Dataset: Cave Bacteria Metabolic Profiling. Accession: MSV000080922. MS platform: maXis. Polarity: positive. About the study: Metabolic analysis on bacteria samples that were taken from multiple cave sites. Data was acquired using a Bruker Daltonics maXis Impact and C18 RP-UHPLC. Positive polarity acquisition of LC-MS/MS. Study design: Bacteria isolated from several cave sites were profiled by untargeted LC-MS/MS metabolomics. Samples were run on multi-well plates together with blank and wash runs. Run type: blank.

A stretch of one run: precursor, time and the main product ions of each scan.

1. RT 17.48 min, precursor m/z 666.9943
x=113.075 rel=118
x=120.081 rel=124
x=129.100 rel=146
x=155.075 rel=136
x=235.120 rel=129
x=270.127 rel=139
x=278.137 rel=124
x=359.193 rel=117
x=486.275 rel=136
x=515.255 rel=139
x=622.026 rel=999
x=622.470 rel=122
x=623.026 rel=187
x=625.017 rel=111

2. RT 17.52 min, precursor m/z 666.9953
x=179.845 rel=97
x=194.070 rel=92
x=207.125 rel=94
x=219.117 rel=93
x=394.048 rel=92
x=437.710 rel=90
x=452.095 rel=94
x=540.000 rel=115
x=545.038 rel=120
x=558.008 rel=115
x=562.744 rel=93
x=622.027 rel=999
x=623.026 rel=264
x=624.038 rel=147

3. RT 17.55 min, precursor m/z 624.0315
x=477.988 rel=45
x=540.005 rel=116
x=558.013 rel=42
x=622.029 rel=999

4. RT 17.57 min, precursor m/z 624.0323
x=393.970 rel=35
x=477.988 rel=47
x=540.005 rel=121
x=558.016 rel=37
x=622.029 rel=999

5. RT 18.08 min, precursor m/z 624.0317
x=393.969 rel=31
x=475.993 rel=33
x=477.987 rel=47
x=540.004 rel=129
x=558.014 rel=35
x=622.029 rel=999

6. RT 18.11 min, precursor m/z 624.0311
x=393.970 rel=33
x=455.985 rel=30
x=477.988 rel=49
x=540.004 rel=121
x=558.014 rel=33
x=622.029 rel=999

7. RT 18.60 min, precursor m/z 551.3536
x=109.103 rel=105
x=137.134 rel=138
x=184.883 rel=195
x=277.219 rel=135
x=293.239 rel=115
x=295.218 rel=107
x=310.949 rel=103
x=321.237 rel=98
x=328.232 rel=123
x=351.252 rel=97
x=371.962 rel=98
x=394.984 rel=107
x=465.251 rel=98
x=551.353 rel=999

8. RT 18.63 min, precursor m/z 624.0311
x=393.969 rel=34
x=455.985 rel=33
x=475.992 rel=33
x=477.987 rel=51
x=540.004 rel=129
x=558.013 rel=39
x=622.028 rel=999

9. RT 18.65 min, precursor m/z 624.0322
x=477.988 rel=48
x=540.005 rel=112
x=558.015 rel=40
x=622.029 rel=999

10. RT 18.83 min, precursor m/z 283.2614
x=105.073 rel=336
x=109.100 rel=321
x=121.101 rel=406
x=131.083 rel=366
x=135.116 rel=620
x=149.132 rel=376
x=159.082 rel=351
x=171.115 rel=373
x=187.110 rel=344
x=199.111 rel=334
x=201.126 rel=999
x=215.141 rel=396
x=242.166 rel=326
x=257.197 rel=326

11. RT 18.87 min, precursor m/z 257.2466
x=102.091 rel=720
x=107.088 rel=591
x=109.098 rel=999
x=133.061 rel=634
x=140.061 rel=677
x=157.097 rel=612
x=159.082 rel=591
x=159.114 rel=623
x=168.093 rel=645
x=185.097 rel=623
x=189.052 rel=784
x=201.861 rel=602
x=217.145 rel=655
x=237.139 rel=752

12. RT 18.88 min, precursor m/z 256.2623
x=107.084 rel=65
x=107.098 rel=68
x=116.113 rel=85
x=121.079 rel=73
x=128.145 rel=83
x=130.120 rel=126
x=149.104 rel=113
x=152.026 rel=76
x=169.102 rel=75
x=179.147 rel=75
x=183.114 rel=114
x=201.159 rel=65
x=217.191 rel=67
x=256.261 rel=999

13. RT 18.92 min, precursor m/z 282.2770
x=119.087 rel=536
x=121.102 rel=517
x=143.090 rel=569
x=145.100 rel=550
x=147.082 rel=618
x=163.151 rel=579
x=171.078 rel=999
x=171.123 rel=603
x=177.173 rel=560
x=183.118 rel=512
x=197.137 rel=589
x=203.140 rel=540
x=211.148 rel=714
x=267.208 rel=565

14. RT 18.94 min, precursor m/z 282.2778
x=97.099 rel=862
x=109.102 rel=808
x=121.100 rel=877
x=129.069 rel=915
x=134.095 rel=907
x=135.115 rel=816
x=145.106 rel=999
x=149.024 rel=946
x=159.077 rel=915
x=181.098 rel=930
x=183.118 rel=801
x=187.145 rel=808
x=197.133 rel=938
x=198.188 rel=869

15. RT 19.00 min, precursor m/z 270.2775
x=109.101 rel=183
x=133.100 rel=263
x=135.079 rel=292
x=145.103 rel=327
x=161.097 rel=183
x=173.096 rel=237
x=173.140 rel=178
x=188.121 rel=207
x=201.161 rel=244
x=217.159 rel=183
x=230.164 rel=206
x=252.267 rel=195
x=258.197 rel=719
x=270.278 rel=999

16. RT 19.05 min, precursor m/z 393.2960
x=149.022 rel=999
x=150.026 rel=110
x=151.027 rel=61
x=167.032 rel=41
x=303.218 rel=36
x=322.250 rel=32

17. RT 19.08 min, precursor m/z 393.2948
x=121.026 rel=45
x=133.029 rel=39
x=134.096 rel=76
x=135.093 rel=40
x=149.023 rel=999
x=150.026 rel=129
x=167.036 rel=83
x=211.145 rel=38
x=217.074 rel=38
x=229.151 rel=56
x=230.164 rel=40
x=306.151 rel=40
x=322.248 rel=53
x=393.300 rel=69

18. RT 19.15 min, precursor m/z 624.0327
x=393.970 rel=33
x=477.988 rel=54
x=540.005 rel=105
x=558.014 rel=40
x=622.029 rel=999

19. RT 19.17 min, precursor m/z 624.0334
x=393.971 rel=38
x=455.986 rel=37
x=475.992 rel=34
x=477.989 rel=65
x=540.005 rel=132
x=558.014 rel=51
x=622.029 rel=999

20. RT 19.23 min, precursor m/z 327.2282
x=103.074 rel=171
x=111.080 rel=117
x=113.066 rel=117
x=116.967 rel=117
x=123.119 rel=129
x=126.962 rel=110
x=162.907 rel=123
x=167.177 rel=129
x=184.986 rel=112
x=202.093 rel=106
x=235.136 rel=104
x=284.294 rel=108
x=325.212 rel=185
x=327.229 rel=999

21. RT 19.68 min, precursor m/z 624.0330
x=393.970 rel=33
x=475.992 rel=32
x=477.988 rel=44
x=540.006 rel=131
x=558.015 rel=38
x=622.029 rel=999

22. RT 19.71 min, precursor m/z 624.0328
x=393.969 rel=33
x=475.993 rel=32
x=477.989 rel=49
x=540.005 rel=129
x=558.017 rel=46
x=622.030 rel=999
